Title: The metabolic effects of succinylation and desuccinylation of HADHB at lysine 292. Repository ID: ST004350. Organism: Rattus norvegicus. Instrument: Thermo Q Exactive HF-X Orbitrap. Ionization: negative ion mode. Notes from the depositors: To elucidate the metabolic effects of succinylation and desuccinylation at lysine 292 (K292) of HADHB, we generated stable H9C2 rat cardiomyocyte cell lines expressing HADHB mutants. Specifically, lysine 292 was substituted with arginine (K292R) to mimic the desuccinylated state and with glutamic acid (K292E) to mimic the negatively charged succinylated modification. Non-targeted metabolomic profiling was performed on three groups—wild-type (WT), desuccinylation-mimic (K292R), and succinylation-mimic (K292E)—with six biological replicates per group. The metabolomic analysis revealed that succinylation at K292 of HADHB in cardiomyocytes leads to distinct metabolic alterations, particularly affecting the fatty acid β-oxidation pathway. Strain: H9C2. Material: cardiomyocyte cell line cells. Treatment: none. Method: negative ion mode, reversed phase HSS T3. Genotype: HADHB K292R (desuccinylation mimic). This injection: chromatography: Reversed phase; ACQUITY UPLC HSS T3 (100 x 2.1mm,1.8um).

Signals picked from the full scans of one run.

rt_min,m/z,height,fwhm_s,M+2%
6.97,294.2150,2.0e6,8,-
6.97,345.2429,1.8e6,5,-
6.97,455.2393,1.8e6,7,-
6.97,510.9968,1.8e6,9,-
6.97,223.1703,1.8e6,5,-
6.97,333.2390,1.7e6,4,-
6.97,499.3317,1.3e6,4,-
6.97,444.3148,1.3e6,10,-
6.97,357.0774,1.2e6,13,-
6.97,391.2699,1.2e6,5,-
6.97,314.9386,1.1e6,23,-
6.97,173.0810,1.1e6,14,-
6.97,409.2715,1.1e6,6,-
6.97,323.2212,1.1e6,15,-
6.97,136.0505,1.1e6,25,-
6.97,126.9037,1.0e6,12,-
6.97,301.0937,1.0e6,8,-
6.97,269.2470,9.2e5,7,-
6.97,100.0029,8.1e5,11,-
6.97,269.1945,7.8e5,7,-
6.97,432.3109,7.3e5,5,-
6.98,745.5011,5.5e6,6,-
6.98,736.5293,5.1e6,4,-
6.98,526.2941,4.6e6,4,-
6.98,574.4970,4.4e6,6,-
6.98,284.2217,4.3e6,4,-
6.98,152.0015,4.0e6,9,-
6.98,742.5404,3.9e6,4,-
6.98,776.5553,3.9e6,4,-
6.98,166.0170,3.4e6,6,-
6.98,457.2943,3.4e6,3,-
6.98,335.2163,3.4e6,5,-
6.98,452.2758,3.4e6,5,-
6.98,716.5257,3.0e6,4,-
6.98,771.5124,2.9e6,5,-
6.98,309.2787,2.8e6,5,-
6.98,760.5311,2.7e6,4,-
6.98,672.4998,2.5e6,5,-
6.98,734.5143,2.5e6,4,-
6.98,740.5235,2.4e6,6,-
6.98,792.5556,2.4e6,7,-
6.98,738.5136,2.3e6,7,-
6.98,688.4875,2.1e6,4,-
6.98,109.0695,2.0e6,4,-
6.98,112.9982,1.8e6,7,-
6.98,714.5115,1.7e6,6,-
6.98,237.0914,1.7e6,5,-
6.98,576.4973,1.6e6,5,-
6.98,343.2271,1.6e6,3,-
6.98,834.5255,1.5e6,7,-
6.98,221.0824,1.5e6,7,-
6.98,475.2877,1.4e6,19,-
6.98,885.5498,1.4e6,9,-
6.98,80.2792,1.4e6,4,-
6.98,83.1697,1.4e6,4,-
6.98,191.0185,1.3e6,7,-
6.98,136.9635,1.3e6,10,-
6.98,551.2983,1.2e6,4,-
6.98,109.0739,1.2e6,5,-
6.98,287.2228,1.2e6,12,-
6.98,317.2112,1.2e6,6,-
6.98,153.8677,1.1e6,9,-
6.98,305.1907,1.0e6,4,-
6.98,281.2119,1.0e6,10,-
6.98,109.0831,9.9e5,4,-
6.98,119.9748,9.7e5,7,-
6.98,377.2008,9.4e5,8,-
6.98,319.2264,9.4e5,19,-
6.98,174.0226,9.3e5,13,-
6.98,188.9508,9.0e5,7,-
6.98,257.1550,8.9e5,4,-
6.98,80.2816,8.6e5,3,-
6.98,409.3115,8.2e5,7,-
6.98,321.2424,7.9e5,9,-
6.98,190.9477,6.1e5,11,-
6.98,279.2320,6.0e5,7,-
6.98,183.0120,5.8e5,38,-
6.98,115.9195,5.8e5,7,-
7.00,619.2855,6.4e6,6,-
7.00,99.9246,3.9e6,10,-
7.00,334.2036,3.0e6,7,-
7.00,769.5004,2.9e6,7,-
7.00,698.5160,2.8e6,4,-
7.00,481.2550,2.7e6,10,-
7.00,511.3014,2.7e6,4,-
7.00,474.3614,2.5e6,6,-
7.00,472.3131,2.4e6,5,-
7.00,738.5018,2.3e6,5,-
7.00,793.5007,2.2e6,9,-
7.00,477.2159,2.2e6,4,-
7.00,465.3019,2.0e6,4,-
7.00,341.2695,1.9e6,6,-
7.00,765.5300,1.7e6,4,-
7.00,469.2935,1.7e6,5,-
7.00,509.2900,1.6e6,6,-
7.00,96.9591,1.5e6,13,-
7.00,339.1986,1.5e6,6,-
7.00,351.1844,1.4e6,12,-
7.00,529.2550,1.3e6,5,-
7.00,309.2428,1.2e6,7,-
